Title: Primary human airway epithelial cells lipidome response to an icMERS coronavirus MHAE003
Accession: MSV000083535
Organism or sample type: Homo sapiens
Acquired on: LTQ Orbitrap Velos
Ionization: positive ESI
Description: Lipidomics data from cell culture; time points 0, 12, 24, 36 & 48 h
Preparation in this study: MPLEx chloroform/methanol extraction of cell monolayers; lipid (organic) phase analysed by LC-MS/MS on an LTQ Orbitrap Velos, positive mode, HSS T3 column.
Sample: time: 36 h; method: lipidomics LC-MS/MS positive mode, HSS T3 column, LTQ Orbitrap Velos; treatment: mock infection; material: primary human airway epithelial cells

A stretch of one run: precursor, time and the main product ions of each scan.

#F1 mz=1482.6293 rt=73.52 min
820.9115 61
819.9073 100
818.9044 49
802.9070 4
801.8995 9
666.7380 4
665.7370 11
664.7271 10
591.6585 5
590.6635 4
563.6321 9
562.6302 8
506.5655 4
352.3905 4

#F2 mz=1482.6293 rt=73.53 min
821.1456 44
820.1818 100
819.2286 56
665.9928 6
665.0028 4

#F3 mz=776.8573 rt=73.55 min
776.8587 100
758.8494 3
356.3881 2
328.3570 1
300.3259 26
296.3311 6
282.3156 2
272.2949 13
268.3002 3
254.2840 1
216.2322 1

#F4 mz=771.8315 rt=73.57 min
754.9121 6
754.0327 100
715.9709 10
701.9484 8
688.0416 6
673.9854 6
659.9739 7
645.9934 8
631.9365 5
630.7979 6
617.9032 7
603.8884 6
589.8588 10
575.8225 5
561.7902 9
547.7596 6
519.6949 9
505.7159 5
503.7380 6
491.6678 7
477.6903 8
475.7268 5

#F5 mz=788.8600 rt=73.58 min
772.0563 88
771.0833 100
770.1221 14
760.1722 4
758.2069 3
754.1310 12
753.0686 7
744.7969 3
730.9729 7
728.9060 7
691.1821 3
647.8414 4
603.7825 13
552.8487 33
547.6483 3
520.8123 4
464.7689 3
184.1459 25

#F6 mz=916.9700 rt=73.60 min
900.1764 43
899.2393 90
898.2513 24
887.2898 3
885.1581 3
883.3069 6
882.2256 100
881.3026 14
864.2036 11
859.2950 4
857.2576 4
843.2810 3
659.9087 3
650.9924 4
632.9569 4
592.8618 10
574.8353 3
534.7609 4

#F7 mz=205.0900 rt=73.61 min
188.1505 7
187.1653 11
177.0789 4
149.1085 100
146.1090 4
135.1790 15
122.1138 3
121.1406 18
100.9491 3
95.0544 4
93.1203 4

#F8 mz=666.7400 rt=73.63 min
649.0415 14
648.0378 100

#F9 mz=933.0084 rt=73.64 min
916.2211 100
915.3063 100
914.3536 22
898.2347 83
897.5944 16
888.2144 8
880.2427 24
878.1315 18
876.2642 6
875.2382 8
874.2699 5
873.2426 7
872.3204 9
871.1984 7
870.1877 8
856.4624 6
633.8867 8
631.7356 7
606.9843 5
594.9097 8
578.9660 7
217.2325 12

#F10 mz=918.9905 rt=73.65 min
902.1805 68
901.2826 57
900.2528 19
885.1055 4
884.1826 100
883.4789 12
866.1700 15
863.1145 5
861.0120 3
859.2322 4
858.4484 3
856.1499 5
807.1720 3
667.5364 6
650.9807 11
619.8632 5
606.9584 4
594.8740 8
563.7361 4
550.8009 4
203.1963 4

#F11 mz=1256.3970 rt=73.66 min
1239.5244 10
1238.6598 69
1226.1384 6
1224.4254 8
1209.0187 9
1200.4890 26
1196.4575 86
1182.5421 13
1172.5074 7
1166.7686 7
1144.4523 7
1112.2247 7
723.9153 6
695.7821 100
694.7879 83
681.9275 7
669.9119 19
667.8259 7
666.7218 6
652.7880 15
592.9223 8
541.7485 6

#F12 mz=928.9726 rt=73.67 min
914.2522 65
913.2941 100
912.2971 24
899.2573 6
897.3030 4
896.2599 30
895.2820 13
885.3936 4
878.2429 8
875.1698 6
874.2194 7
873.2606 4
872.4156 3
871.3192 6
870.5796 4
869.2460 3
857.5188 3
855.2783 3
632.8429 5
631.8325 7
629.9559 3
590.8926 3

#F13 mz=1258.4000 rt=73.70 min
1241.5503 7
1240.4967 30
1202.6522 9
1201.8147 4
1200.6235 10
1198.6221 11
1188.4968 4
1184.6556 5
697.8588 5
696.8096 12
695.9263 7
681.8821 5
680.9473 6
665.9983 5
665.0168 100
653.9276 7
650.9415 22
636.9661 5
623.0228 10
613.8183 3
608.9959 15
594.8953 65

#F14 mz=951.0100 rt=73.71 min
934.1836 39
933.2802 100
932.3060 65
917.2294 19
916.0522 17
898.3206 9
895.1761 22
894.2579 12
893.1226 13
891.3990 10
886.3453 12
867.3169 8
820.2625 79
819.3691 15
680.0705 8
677.9280 30
666.0255 11
664.9516 10
651.9147 11
650.8896 9
649.9593 13
580.9253 10

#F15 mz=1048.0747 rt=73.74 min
1031.3712 17
1030.4222 4
993.2250 100
992.4071 13
966.3892 3
948.2219 5
937.1379 15
936.2299 4
664.9003 5

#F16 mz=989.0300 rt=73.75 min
972.1858 47
971.2996 20
970.4045 12
954.2299 11
953.2749 4
936.3362 4
926.2490 22
743.9680 3
732.9723 3
715.8920 72
689.8434 100
687.8419 58
661.8195 19
633.7883 28
605.7351 67
603.7952 4
577.7078 78

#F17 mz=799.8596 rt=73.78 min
783.2361 6
782.0681 100
744.0251 7
729.9126 7
715.9940 10
701.9597 10
687.9017 7
673.9005 10
669.7634 6
668.9611 35
668.0698 18
667.1843 9
660.0238 7
631.8943 9
617.8972 8
603.8511 8
589.8242 9
561.8956 8
559.8424 10
547.7241 15
519.7203 8
435.6942 6

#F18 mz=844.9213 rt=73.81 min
828.2275 38
827.2228 100
826.2493 11
809.1915 7
786.9921 8
747.0902 6
659.8268 14
608.9182 37
594.9243 8
590.9199 15
588.8711 22
576.9044 7
532.8353 15

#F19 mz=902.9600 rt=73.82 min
886.1687 46
885.2120 44
884.2178 17
868.1636 18
867.2637 6
866.1263 3
857.3536 3
845.0551 5
842.9519 5
815.1973 4
790.2098 9
789.0986 5
667.8090 5
666.9700 100
665.9578 40
665.0704 10
603.7726 25
575.8757 3
566.8792 12

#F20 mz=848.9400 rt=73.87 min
830.4839 100
592.1255 43
591.0990 17
536.0742 18
535.0309 10

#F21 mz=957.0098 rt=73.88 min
941.2576 29
940.2799 100
939.2692 28
927.4208 3
926.3069 4
925.2635 3
923.3856 4
922.3191 14
921.3903 4
916.3883 3
915.4111 3
902.1478 7
901.1191 3
899.1792 4
898.2152 7

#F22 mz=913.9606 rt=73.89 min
897.1479 10
896.2150 100
895.3164 29
882.2367 5
878.1799 18
872.2598 5
870.1543 3
864.0437 4
858.1200 5
856.1510 12
855.1060 4
854.1163 6
838.2312 4
830.1447 3

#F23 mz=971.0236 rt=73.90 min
956.1951 4
955.2572 59
954.2683 100
953.3173 40
940.2821 5
938.4048 5
937.2334 13
936.2823 15
935.6239 3
927.1602 3
916.2107 10
915.2052 10
914.2600 7
913.1740 4
912.2510 6
715.9430 5
689.9331 4
603.7296 4

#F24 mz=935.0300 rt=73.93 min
879.7679 64
751.7998 30
708.4436 41
706.7224 50
584.7396 37
557.7388 36
491.4195 33
452.1078 40
251.0727 32
184.1113 37
143.1068 51
129.8266 31
125.0959 64
123.1171 46
115.9157 31
111.1168 58
106.9142 37
97.1010 100
95.0856 39

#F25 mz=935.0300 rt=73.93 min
918.2067 8
917.2412 100
916.3275 7
900.2917 18
899.2521 9
882.1703 3
880.0199 8

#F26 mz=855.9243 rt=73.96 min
839.1816 12
838.1936 100
837.5057 19
820.0869 7
814.1420 21
800.1899 7
799.0417 5
798.0605 83
796.0845 7
782.0381 5
779.9623 5
772.1307 5
758.0747 5
730.1362 6
716.0068 5
688.0212 6
674.0222 5
646.0387 5
603.8770 8
575.8678 4
561.7731 5
505.7209 4

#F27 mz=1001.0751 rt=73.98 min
984.2567 14
983.2174 100
973.4799 3
967.4014 3
966.3048 4
965.3755 7
956.3102 3
955.4614 3
954.3160 7
945.2389 11
944.2626 4
941.1216 6
938.0256 4
678.0098 3

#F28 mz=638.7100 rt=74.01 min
638.7091 100
620.6985 15
619.6951 40
381.4290 3
380.4248 2
357.3917 4
356.3893 3
354.4001 6
353.3972 37
352.3937 26
339.3812 2
338.3780 1
329.3609 4
328.3575 3
326.3694 5
325.3660 35
324.3624 29
311.3507 1
297.3343 3
296.3308 3

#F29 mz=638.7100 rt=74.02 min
620.9891 19
619.9890 100

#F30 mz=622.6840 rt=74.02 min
622.6918 50
354.3725 6
323.3310 3
300.3257 100
298.3105 7
282.3153 6

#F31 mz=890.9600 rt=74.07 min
872.9825 100
845.6073 61
759.7109 56
753.3892 58
612.4870 66
571.6675 51
514.7382 59
495.8381 50
395.2216 58
351.9573 49
350.6610 56
259.2068 81
244.0390 54
233.1055 55
214.8570 58
198.8407 51
158.0389 58
129.1248 71
111.1166 66
96.1226 47

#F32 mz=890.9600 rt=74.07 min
874.1521 100
873.2423 18
872.2416 6
859.2670 4
856.2219 7
201.1626 4

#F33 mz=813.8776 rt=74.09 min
796.0786 100
758.1316 11
756.0327 9
744.1193 11
730.0062 11
716.0397 11
702.0063 7
687.9475 9
673.8766 7
659.9301 9
646.0028 8
631.9789 12
617.8912 7
603.9243 8
589.8441 8
575.8845 10
533.7903 7
531.7986 20
519.7634 7
463.7271 7
435.7062 8
184.0450 17

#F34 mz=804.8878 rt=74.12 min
787.1293 100
301.0107 12

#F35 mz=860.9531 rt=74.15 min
844.1635 87
843.2618 100
842.4388 11
604.8948 8
594.8347 4
591.0271 4
578.8869 5
576.9105 7
548.8463 9
534.8843 4

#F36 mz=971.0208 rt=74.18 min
954.3057 91
953.3341 100
952.3049 33
939.3904 5
936.2902 22
935.3013 7
934.4441 4
929.2609 4
925.3275 4
918.3203 3
915.9929 3
915.1639 28
914.2170 23
913.3280 10
912.3278 3
911.2833 6
827.1667 4

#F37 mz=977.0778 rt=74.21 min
960.3408 4
959.3461 100
958.4594 5
942.2970 9
941.3679 10
922.1624 3

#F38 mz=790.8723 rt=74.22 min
774.0734 100
773.1169 65
772.4904 12
756.2865 4
605.7780 63
592.8768 3
591.7263 3
554.9448 4
535.9175 8
534.8428 17

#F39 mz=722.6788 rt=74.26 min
703.7740 24
665.7173 13
632.7054 100
626.6375 10
616.2217 12
576.6404 31
501.3141 12
440.3920 13
406.1438 11
338.3779 22
302.0334 12
291.2314 17
241.8614 11
212.8905 10
209.1140 14
173.0570 13
171.1160 10
165.0915 14
146.8565 11
133.0858 30
97.8836 10
94.0581 10

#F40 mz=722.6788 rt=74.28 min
706.7333 11
705.8500 100
705.1498 96
704.0967 52
694.8920 5
687.8191 11
679.8728 6
676.5001 5
665.9606 7
664.9550 20
662.8652 9
659.8667 6
646.8960 6
634.0191 7
632.9631 41
624.7887 6
604.7340 5
596.5925 7
576.8735 19
548.8853 5
465.7426 5
285.3304 5

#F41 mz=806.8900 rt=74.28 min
806.8966 100
788.8851 4
787.8810 2
357.3926 1
356.3889 1
329.3599 1
328.3575 1
302.3321 5
301.3294 24
300.3259 25
298.3378 1
297.3346 6
296.3310 5
283.3185 2
282.3155 3
273.2981 2
272.2950 2
244.2634 1

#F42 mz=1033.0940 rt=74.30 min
1016.2943 25
1015.3440 100
1014.4840 9
1000.1064 60
998.3118 28
997.2677 9
990.4012 5
988.1605 5
984.1385 21
980.4774 12
978.3632 6
977.1434 54
976.3112 7
975.3079 7
973.2939 11
970.4346 14
962.4785 6
921.2069 6
777.1808 11
776.0852 10
766.8286 9
697.1287 6

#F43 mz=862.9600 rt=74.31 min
862.9682 100
844.9469 22
843.9440 36
788.8601 12
774.8429 10
760.8237 7
647.7233 10
619.6948 9
606.6880 6
605.6787 19
604.6738 9
591.6647 12
590.6608 11
577.6465 11
563.6298 6
549.6154 32
548.6116 14
535.6017 10
534.5967 9
352.3935 8
296.3308 7
282.3154 6

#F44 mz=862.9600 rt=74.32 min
846.1624 68
845.2579 100
844.2885 70
803.3375 19
789.1514 19
775.1504 15
761.1393 7
733.1560 7
607.0000 14
605.9452 9
595.9487 12
590.9220 16
577.9579 17
576.8538 8
562.9121 8
549.8182 14
548.8761 9
539.8866 9
534.8018 20
520.8850 11
356.6575 11

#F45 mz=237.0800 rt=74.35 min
237.0828 12
195.0359 100
134.9784 4
116.9679 37

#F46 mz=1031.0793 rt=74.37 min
1022.0214 4
1014.4099 37
1013.4554 100
1012.3890 12
997.9310 4
996.3525 18
995.3557 9
976.1595 6
975.1782 4
973.4196 7
972.1282 5
968.3861 45
959.4081 5
941.3687 4
938.7958 4
932.4484 6
845.1024 4
775.1288 30
663.7993 5
578.8564 4
483.8701 6
299.9769 6

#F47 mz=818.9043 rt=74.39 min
818.9058 100
800.8951 14
590.6604 7
566.6232 2
562.6290 18
548.6125 1
534.5978 6
506.5662 7
356.3893 7
352.3938 3
338.3784 2
328.3577 2
324.3625 1
300.3260 8
296.3314 5
286.3112 2
282.3145 2
272.2953 2
268.3000 2
258.2788 2
254.2846 1
184.0733 5

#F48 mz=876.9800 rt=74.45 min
859.3798 10
858.4045 100
648.1007 4
620.0273 16
619.0394 6
592.0001 13
590.9865 6
563.9725 18
562.9648 10

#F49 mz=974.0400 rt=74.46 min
957.2504 100
956.3141 50
955.3212 22
940.2434 5
939.2841 51
938.4253 10
928.3585 3
921.3195 5
920.2432 5
918.2476 5
916.1819 6
914.2754 6
913.4320 4
899.8774 4
717.9202 5
648.9617 3
606.9265 3
466.8028 3
217.2188 4

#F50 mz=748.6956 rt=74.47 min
748.7038 32
730.8126 29
729.8054 15
725.2722 10
705.4568 9
545.5061 8
492.5540 19
464.5215 12
439.0301 8
410.2086 7
356.3882 15
355.2221 9
352.3946 13
345.1727 10
300.3248 20
296.3310 11
272.2909 11
254.0225 9
184.0731 100
141.9329 8
123.1187 9
95.0869 10

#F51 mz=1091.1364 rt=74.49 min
1073.4062 14
1072.4437 4
1036.1550 4
1035.2496 100
1034.2889 10
990.4032 4
979.1710 13

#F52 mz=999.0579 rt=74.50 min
982.0508 100
747.5218 34
614.0269 28
548.1735 28
511.0879 27
476.4923 29
401.6726 32
383.7243 31
379.0185 36
329.0425 37
180.1808 36
160.8174 34
158.1681 31
146.1176 29
123.1168 29
122.1609 27
106.9150 37
99.0917 45
94.9813 36

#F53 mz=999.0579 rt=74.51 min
984.3738 3
983.2953 8
982.3318 100
981.4725 6
965.2922 5
964.3317 10
958.4524 5
944.2046 4
941.0457 3
940.2939 4
926.4379 3
631.7677 4

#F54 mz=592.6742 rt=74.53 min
592.9968 1
592.9089 1
592.8635 1
592.6749 100
592.5143 1
592.4705 1
592.4219 1
592.3878 1
591.6642 32

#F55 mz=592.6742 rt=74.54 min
574.6903 100

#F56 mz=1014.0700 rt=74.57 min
1004.9668 6
997.3888 10
996.3439 100
995.4460 14
986.3400 3
982.2407 4
980.4047 3
979.3904 10
978.3005 12
972.4658 4
970.7502 4
967.2845 4
966.1868 3
960.4407 4
958.2572 23
956.2438 4
955.3148 5
954.4813 6
953.7557 6
952.3292 5

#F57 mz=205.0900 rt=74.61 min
188.2308 22
187.1216 50
164.0269 20
163.1906 28
149.0916 100
147.0032 6
145.1685 7
107.0221 5

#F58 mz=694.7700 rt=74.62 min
677.0346 20
676.0749 100

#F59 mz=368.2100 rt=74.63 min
351.3456 24
350.3903 100
349.3778 14
333.3770 9
326.3672 12
325.3698 7
323.7124 5
311.3591 3
309.3367 9
306.3257 4
305.3659 5
297.2524 5
281.3527 9
276.2803 3
269.3340 5
268.2757 5
241.2462 6
235.0778 6
198.1239 4
111.1496 4

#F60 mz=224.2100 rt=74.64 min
206.2354 6
165.1084 4
164.1698 21
153.1089 13
152.1901 100
138.1667 80
127.0519 5
125.1004 10
124.1461 85
112.1509 5
110.1230 22

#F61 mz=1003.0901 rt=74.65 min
1003.0791 100
985.0952 8
971.9143 3
771.3796 4
485.9170 3
436.1343 4
391.9478 4
279.0181 3
273.1476 3
264.9128 3
235.7480 3
203.1429 4
184.0733 9
133.1112 3
125.0130 3
123.0828 4
109.1009 5

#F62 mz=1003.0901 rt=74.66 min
989.1868 5
986.3397 24
985.3683 100
973.6625 8
968.4786 18
967.1953 9
961.4526 6
950.3130 5
947.2999 3
945.4032 6
943.1544 5
919.4703 7
891.3020 3
793.4821 5
634.8928 5
462.9438 3

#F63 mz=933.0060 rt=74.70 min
917.1176 3
916.2795 100
915.3265 14
914.3988 4
898.2817 6
